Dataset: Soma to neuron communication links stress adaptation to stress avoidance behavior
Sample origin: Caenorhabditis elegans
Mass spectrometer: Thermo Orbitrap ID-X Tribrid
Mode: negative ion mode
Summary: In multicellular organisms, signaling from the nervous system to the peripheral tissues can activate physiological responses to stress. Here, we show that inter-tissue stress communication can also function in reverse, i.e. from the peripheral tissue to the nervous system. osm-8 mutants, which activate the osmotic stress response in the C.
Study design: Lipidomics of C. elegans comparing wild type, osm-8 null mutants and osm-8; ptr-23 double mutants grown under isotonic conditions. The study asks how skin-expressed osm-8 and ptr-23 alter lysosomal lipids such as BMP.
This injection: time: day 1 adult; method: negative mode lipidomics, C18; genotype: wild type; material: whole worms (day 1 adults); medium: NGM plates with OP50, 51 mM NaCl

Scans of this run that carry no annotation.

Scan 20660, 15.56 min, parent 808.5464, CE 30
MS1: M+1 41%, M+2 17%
#m/z	Rel. Int.
164.798	12
197.949	12
245.992	14
279.193	29
279.204	16
279.233	999
279.273	25
280.236	41
296.833	14
446.305	30
464.316	80
545.532	13
726.543	209
727.547	41

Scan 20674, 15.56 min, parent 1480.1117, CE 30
#m/z	Rel. Int.
165.942	203
279.233	999
303.233	372
539.797	171
726.547	251

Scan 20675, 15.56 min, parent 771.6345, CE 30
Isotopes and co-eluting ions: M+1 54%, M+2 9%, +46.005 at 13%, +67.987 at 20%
#m/z	Rel. Int.
241.217	999
242.220	656
269.250	457
281.248	571
282.251	128
283.265	288
295.265	539
521.175	102
689.528	405

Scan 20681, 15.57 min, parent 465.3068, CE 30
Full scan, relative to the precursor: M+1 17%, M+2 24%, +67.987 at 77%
#m/z	Rel. Int.
59.014	999
226.158	152
289.695	141
342.955	137
405.288	303

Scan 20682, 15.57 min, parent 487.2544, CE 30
#m/z	Rel. Int.
52.746	403
56.293	469
59.014	999
87.306	471
89.207	458
98.741	491
139.202	409
277.636	392

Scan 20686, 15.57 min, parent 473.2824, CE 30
#m/z	Rel. Int.
59.014	246
87.008	75
106.859	58
143.072	74
473.283	999

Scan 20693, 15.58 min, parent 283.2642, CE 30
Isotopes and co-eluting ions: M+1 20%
#m/z	Rel. Int.
83.050	6
283.264	999

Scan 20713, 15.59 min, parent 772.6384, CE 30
#m/z	Rel. Int.
168.043	266
224.070	55
241.218	64
242.221	46
255.231	36
269.249	989
269.286	63
270.253	91
281.249	841
282.256	59
283.264	558
295.264	999
296.269	89
520.348	40

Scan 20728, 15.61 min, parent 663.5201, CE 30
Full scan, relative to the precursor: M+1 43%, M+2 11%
#m/z	Rel. Int.
115.968	938
214.246	852
239.755	823
270.047	876
291.099	999
521.209	950

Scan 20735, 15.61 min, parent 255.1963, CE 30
#m/z	Rel. Int.
65.963	52
255.198	999

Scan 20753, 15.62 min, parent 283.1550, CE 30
#m/z	Rel. Int.
283.195	17
283.264	999

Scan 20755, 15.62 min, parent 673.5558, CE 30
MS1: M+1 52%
#m/z	Rel. Int.
96.500	999
166.213	972
335.589	921
457.550	921

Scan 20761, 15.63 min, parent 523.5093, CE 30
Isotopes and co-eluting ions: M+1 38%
#m/z	Rel. Int.
58.168	55
213.135	9
465.159	8
523.510	999

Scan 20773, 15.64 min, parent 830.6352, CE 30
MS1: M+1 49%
#m/z	Rel. Int.
100.934	149
119.036	117
168.043	175
253.218	165
267.233	163
279.233	127
281.249	302
305.250	133
522.656	110
590.550	152
745.594	114
748.586	113
757.622	999
770.617	136

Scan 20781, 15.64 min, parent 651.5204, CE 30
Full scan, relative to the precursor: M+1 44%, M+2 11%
#m/z	Rel. Int.
95.129	956
103.083	962
204.869	924
294.190	999
595.259	929

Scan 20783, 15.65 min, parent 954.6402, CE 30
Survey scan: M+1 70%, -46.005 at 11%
#m/z	Rel. Int.
141.017	999
148.852	47
294.781	56
295.261	79
349.237	46

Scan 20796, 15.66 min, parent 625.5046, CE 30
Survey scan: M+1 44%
#m/z	Rel. Int.
82.731	432
84.163	416
109.360	429
124.630	480
184.025	407
565.543	999

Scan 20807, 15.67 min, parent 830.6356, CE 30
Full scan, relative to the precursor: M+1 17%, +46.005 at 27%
#m/z	Rel. Int.
168.043	189
281.249	24
358.401	19
709.786	23
757.623	999
757.801	38
758.627	156

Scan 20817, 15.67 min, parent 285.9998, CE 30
#m/z	Rel. Int.
59.014	999

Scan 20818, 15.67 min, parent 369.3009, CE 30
#m/z	Rel. Int.
52.568	258
59.014	468
74.779	320
91.393	259
94.830	236
127.574	307
155.576	290
162.377	286
199.329	351
369.297	999

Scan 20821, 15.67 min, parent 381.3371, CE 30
#m/z	Rel. Int.
53.288	193
59.014	236
105.912	191
381.335	999

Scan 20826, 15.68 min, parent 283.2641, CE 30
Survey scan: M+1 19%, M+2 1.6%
#m/z	Rel. Int.
59.014	5
283.264	999

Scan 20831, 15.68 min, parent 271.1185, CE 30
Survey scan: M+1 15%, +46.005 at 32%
#m/z	Rel. Int.
59.014	524
81.037	320
94.018	365
98.004	412
271.121	999

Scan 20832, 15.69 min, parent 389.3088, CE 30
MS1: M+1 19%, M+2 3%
#m/z	Rel. Int.
57.035	37
59.014	999
87.009	64
111.046	35

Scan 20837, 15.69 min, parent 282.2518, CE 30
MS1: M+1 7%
#m/z	Rel. Int.
59.042	65
64.196	63
161.062	62
212.585	63
223.690	63
282.252	999

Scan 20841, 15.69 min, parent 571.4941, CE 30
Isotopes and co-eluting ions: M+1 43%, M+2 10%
#m/z	Rel. Int.
254.124	874
263.257	849
291.884	814
350.685	857
418.704	952
519.173	999

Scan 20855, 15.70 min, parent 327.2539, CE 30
#m/z	Rel. Int.
59.014	539
113.061	316
199.805	241
283.270	242
309.247	235
327.256	999

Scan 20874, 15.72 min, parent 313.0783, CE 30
#m/z	Rel. Int.
59.014	207
87.008	52
91.022	999
91.895	46

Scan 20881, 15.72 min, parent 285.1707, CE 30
#m/z	Rel. Int.
59.014	999
285.172	541

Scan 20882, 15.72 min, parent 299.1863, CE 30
#m/z	Rel. Int.
50.901	253
59.014	999
87.009	348
203.886	251
299.189	675

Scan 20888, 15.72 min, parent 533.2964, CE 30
#m/z	Rel. Int.
66.729	719
66.854	924
89.058	913
97.066	999
117.420	822
120.253	800
125.542	874
128.525	725
273.425	802
308.447	808

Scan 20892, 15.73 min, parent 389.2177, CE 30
#m/z	Rel. Int.
59.014	999
87.009	49
95.603	38
113.519	36
163.412	34

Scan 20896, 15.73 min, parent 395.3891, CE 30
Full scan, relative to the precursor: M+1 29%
#m/z	Rel. Int.
395.254	7
395.389	999

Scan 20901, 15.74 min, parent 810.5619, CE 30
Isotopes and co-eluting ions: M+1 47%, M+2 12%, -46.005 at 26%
#m/z	Rel. Int.
279.233	999
280.235	38
448.319	34
466.332	89
728.561	257
729.562	35

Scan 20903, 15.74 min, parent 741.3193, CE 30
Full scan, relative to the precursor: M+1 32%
#m/z	Rel. Int.
78.959	85
87.009	71
152.996	92
277.218	999
278.221	271
279.233	455
281.249	495
282.250	80
295.265	64
521.476	57

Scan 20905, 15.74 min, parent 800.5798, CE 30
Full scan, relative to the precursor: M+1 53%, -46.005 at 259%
#m/z	Rel. Int.
121.029	131
255.233	31
295.264	999
295.307	43
296.268	103
297.275	30
307.951	28
433.990	24
522.320	39
524.622	25
800.583	193

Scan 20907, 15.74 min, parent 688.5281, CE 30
#m/z	Rel. Int.
91.989	62
241.217	999
242.221	135
645.401	82

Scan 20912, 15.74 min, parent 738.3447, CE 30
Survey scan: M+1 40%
#m/z	Rel. Int.
80.675	914
89.026	899
90.791	908
117.766	944
365.519	999

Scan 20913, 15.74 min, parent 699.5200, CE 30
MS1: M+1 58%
#m/z	Rel. Int.
162.918	309
240.962	290
255.234	999
290.299	305
342.053	478
536.428	317

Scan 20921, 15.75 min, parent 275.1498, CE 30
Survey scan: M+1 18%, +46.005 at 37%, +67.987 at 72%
#m/z	Rel. Int.
59.014	999
74.620	378
75.798	387
91.817	436
130.412	432
134.579	442
143.071	632
215.689	422
275.153	796

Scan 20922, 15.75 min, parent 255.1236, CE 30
#m/z	Rel. Int.
102.856	803
255.124	999

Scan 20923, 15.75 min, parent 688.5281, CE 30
#m/z	Rel. Int.
231.900	88
241.218	999
253.716	90
256.114	108
446.300	110

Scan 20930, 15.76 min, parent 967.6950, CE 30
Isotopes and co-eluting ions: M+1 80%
#m/z	Rel. Int.
146.166	8
154.027	29
298.071	12
308.777	7
933.588	8
967.696	999

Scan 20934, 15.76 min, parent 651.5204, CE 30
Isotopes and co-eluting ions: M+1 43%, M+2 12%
#m/z	Rel. Int.
83.041	841
91.041	928
93.859	885
101.956	900
193.828	843
242.295	986
404.914	940
434.777	929
470.282	937
508.612	935
511.065	939
526.034	999
527.166	841
636.130	865

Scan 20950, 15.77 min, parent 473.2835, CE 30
#m/z	Rel. Int.
55.058	70
59.014	241
87.009	75
143.071	88
240.893	61
358.329	64
473.283	999

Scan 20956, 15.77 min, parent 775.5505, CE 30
#m/z	Rel. Int.
121.030	435
257.229	197
301.216	999
492.349	367
566.250	174

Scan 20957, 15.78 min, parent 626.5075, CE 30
#m/z	Rel. Int.
90.887	515
102.991	516
127.089	570
252.191	536
566.549	999
580.676	548

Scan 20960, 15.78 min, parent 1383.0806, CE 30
#m/z	Rel. Int.
279.234	999
756.163	335
963.880	368

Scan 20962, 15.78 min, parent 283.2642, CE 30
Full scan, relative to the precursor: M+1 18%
#m/z	Rel. Int.
83.050	5
283.264	999

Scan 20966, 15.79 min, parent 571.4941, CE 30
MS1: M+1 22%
#m/z	Rel. Int.
69.454	769
94.437	819
113.514	999
119.968	798
202.096	843
243.881	894
253.522	787

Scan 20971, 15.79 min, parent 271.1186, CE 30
#m/z	Rel. Int.
73.030	313
271.119	999

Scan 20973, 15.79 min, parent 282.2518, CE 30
#m/z	Rel. Int.
69.970	76
91.518	76
108.571	76
113.825	63
282.252	999

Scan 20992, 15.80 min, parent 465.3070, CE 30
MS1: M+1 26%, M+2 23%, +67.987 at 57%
#m/z	Rel. Int.
59.014	999
79.053	151
230.761	173

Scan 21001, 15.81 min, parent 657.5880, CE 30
#m/z	Rel. Int.
78.922	50
169.873	54
253.216	119
311.297	61
354.337	130
355.340	123
366.340	75
367.344	125
579.554	47
596.557	149
597.128	41
597.563	999

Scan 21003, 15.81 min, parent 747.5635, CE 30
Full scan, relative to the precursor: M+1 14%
#m/z	Rel. Int.
140.012	78
269.249	74
270.253	127
271.255	63
281.248	593
282.252	999
282.291	55
283.257	748
284.265	426
285.271	277
295.265	104
296.267	211
297.270	135
747.563	286

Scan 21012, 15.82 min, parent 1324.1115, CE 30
#m/z	Rel. Int.
190.823	31
279.233	999
280.236	315
280.269	37
448.316	52
466.325	48
631.081	42
728.564	256
729.565	264

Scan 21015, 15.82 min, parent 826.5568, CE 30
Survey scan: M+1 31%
#m/z	Rel. Int.
116.852	21
140.012	42
196.040	30
269.249	92
279.234	42
281.209	34
281.249	999
282.253	50
283.265	335
295.265	193
480.310	42
490.814	19
744.555	257
745.564	39

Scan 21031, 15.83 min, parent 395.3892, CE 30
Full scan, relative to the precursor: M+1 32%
#m/z	Rel. Int.
395.254	6
395.390	999

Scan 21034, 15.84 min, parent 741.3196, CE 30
#m/z	Rel. Int.
87.009	16
140.012	21
145.050	32
196.038	16
267.233	10
281.249	999
282.252	229
295.264	78
296.268	19
458.303	37
459.308	14
476.314	77
477.317	27

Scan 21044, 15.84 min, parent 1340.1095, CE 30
#m/z	Rel. Int.
149.809	31
159.076	31
269.249	89
281.248	999
281.285	63
283.264	303
295.265	149
480.309	60
487.594	35
549.890	38
679.465	34
744.555	442
745.560	60
843.322	36

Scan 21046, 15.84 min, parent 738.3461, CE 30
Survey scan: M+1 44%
#m/z	Rel. Int.
140.004	837
143.035	999
268.313	841
556.845	834

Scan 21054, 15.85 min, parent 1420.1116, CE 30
#m/z	Rel. Int.
239.067	420
241.218	999
279.235	824
364.138	346
386.699	328
459.697	369
500.942	352
536.263	479
728.556	383

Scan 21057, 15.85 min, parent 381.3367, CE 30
#m/z	Rel. Int.
54.697	233
75.674	228
89.503	214
110.340	206
118.139	207
189.191	210
381.334	999

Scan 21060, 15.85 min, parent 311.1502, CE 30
#m/z	Rel. Int.
177.209	450
223.207	999
267.197	559

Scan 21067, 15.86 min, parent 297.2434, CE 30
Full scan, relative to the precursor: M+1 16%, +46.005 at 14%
#m/z	Rel. Int.
69.035	45
297.244	999

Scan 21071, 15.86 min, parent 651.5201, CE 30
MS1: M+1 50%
#m/z	Rel. Int.
81.734	863
87.010	901
100.779	812
199.090	919
291.327	865
327.504	999

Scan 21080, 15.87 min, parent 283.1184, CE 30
#m/z	Rel. Int.
66.918	999

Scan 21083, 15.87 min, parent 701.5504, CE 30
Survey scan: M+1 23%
#m/z	Rel. Int.
81.606	499
90.933	453
115.146	448
130.321	530
267.234	999
385.604	507

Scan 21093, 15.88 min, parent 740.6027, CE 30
#m/z	Rel. Int.
87.009	13
140.012	21
145.051	27
196.037	10
267.232	17
279.232	14
281.249	999
282.252	65
295.264	115
307.264	20
458.304	39
476.315	76

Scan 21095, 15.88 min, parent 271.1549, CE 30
#m/z	Rel. Int.
85.970	980
271.154	999

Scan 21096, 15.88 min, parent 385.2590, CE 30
#m/z	Rel. Int.
59.014	999
87.009	436
113.061	505
126.077	425
197.190	445
284.935	366

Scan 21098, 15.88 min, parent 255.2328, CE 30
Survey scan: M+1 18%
#m/z	Rel. Int.
87.009	5
255.233	999

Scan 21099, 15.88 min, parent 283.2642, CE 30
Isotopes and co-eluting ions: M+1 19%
#m/z	Rel. Int.
83.051	6
283.264	999

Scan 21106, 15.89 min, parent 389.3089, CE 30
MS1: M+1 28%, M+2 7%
#m/z	Rel. Int.
59.014	999
94.818	46
100.536	47
113.376	48
190.431	44
378.179	48

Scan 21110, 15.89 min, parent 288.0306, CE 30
#m/z	Rel. Int.
59.014	999
109.003	20
185.963	58
203.973	123
227.973	150

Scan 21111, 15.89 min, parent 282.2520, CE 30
#m/z	Rel. Int.
234.026	70
282.252	999

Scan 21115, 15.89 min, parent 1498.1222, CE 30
#m/z	Rel. Int.
172.884	31
281.249	621
282.254	59
283.263	215
295.264	37
305.249	999
306.253	75
446.308	44
464.313	97
744.558	290
752.565	341
752.726	53
1053.538	36

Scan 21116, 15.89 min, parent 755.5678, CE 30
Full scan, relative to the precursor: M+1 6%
#m/z	Rel. Int.
100.934	83
158.976	51
279.236	36
281.250	66
293.252	74
294.254	59
305.249	556
306.252	999
307.256	717
308.258	230
465.321	70
466.321	122
467.323	51
755.573	221

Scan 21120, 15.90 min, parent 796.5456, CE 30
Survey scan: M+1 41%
#m/z	Rel. Int.
245.889	59
267.232	261
281.248	999
450.298	73
714.551	296
749.190	57

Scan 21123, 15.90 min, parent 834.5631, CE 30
#m/z	Rel. Int.
168.043	301
241.218	62
269.248	989
270.251	66
283.264	926
284.269	54
305.249	578
311.295	135
752.556	116
757.629	60
758.627	141
759.630	738
760.622	999
761.599	73

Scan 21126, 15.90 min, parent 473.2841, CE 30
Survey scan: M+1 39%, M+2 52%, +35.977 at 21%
#m/z	Rel. Int.
54.994	72
59.014	310
87.009	139
473.283	999

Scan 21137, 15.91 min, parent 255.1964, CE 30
#m/z	Rel. Int.
134.157	61
255.197	999

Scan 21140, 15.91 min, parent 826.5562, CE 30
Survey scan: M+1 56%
#m/z	Rel. Int.
267.233	76
281.249	999
281.286	89
283.264	293
295.266	105
296.269	48
633.875	64
744.553	207

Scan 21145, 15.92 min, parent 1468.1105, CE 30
#m/z	Rel. Int.
267.234	243
281.250	460
305.249	999
306.255	308
343.116	142
714.553	306
715.551	291
752.563	281
753.569	150
1411.126	180

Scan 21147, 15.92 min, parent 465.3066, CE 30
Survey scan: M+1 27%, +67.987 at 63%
#m/z	Rel. Int.
59.014	999
72.107	257
302.300	419
387.807	279
405.287	266

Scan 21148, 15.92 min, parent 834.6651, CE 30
#m/z	Rel. Int.
168.043	217
169.047	50
241.218	27
269.249	423
283.264	480
305.249	302
311.295	55
464.316	28
752.558	53
757.621	46
758.629	114
759.630	279
760.631	999
761.608	53

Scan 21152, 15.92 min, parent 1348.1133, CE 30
#m/z	Rel. Int.
305.248	999
446.310	83
464.313	97
730.327	86
752.560	297

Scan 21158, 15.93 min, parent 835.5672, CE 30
#m/z	Rel. Int.
168.043	228
169.047	74
269.249	450
270.253	195
283.264	406
284.268	215
305.249	226
306.254	119
311.297	59
753.565	63
758.622	152
759.631	196
760.631	999
761.628	534

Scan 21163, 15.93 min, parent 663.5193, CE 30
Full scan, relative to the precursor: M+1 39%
#m/z	Rel. Int.
81.923	500
88.188	579
95.666	545
140.606	543
211.683	524
449.444	499
627.573	999

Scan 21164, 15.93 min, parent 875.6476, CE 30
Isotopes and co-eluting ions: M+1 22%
#m/z	Rel. Int.
295.264	719
296.267	999
297.271	422
298.273	122
800.608	84
801.615	350

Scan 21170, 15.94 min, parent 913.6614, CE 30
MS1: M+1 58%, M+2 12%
#m/z	Rel. Int.
141.017	999
168.044	54
222.893	22
281.248	22
641.437	21
757.624	337
758.628	58
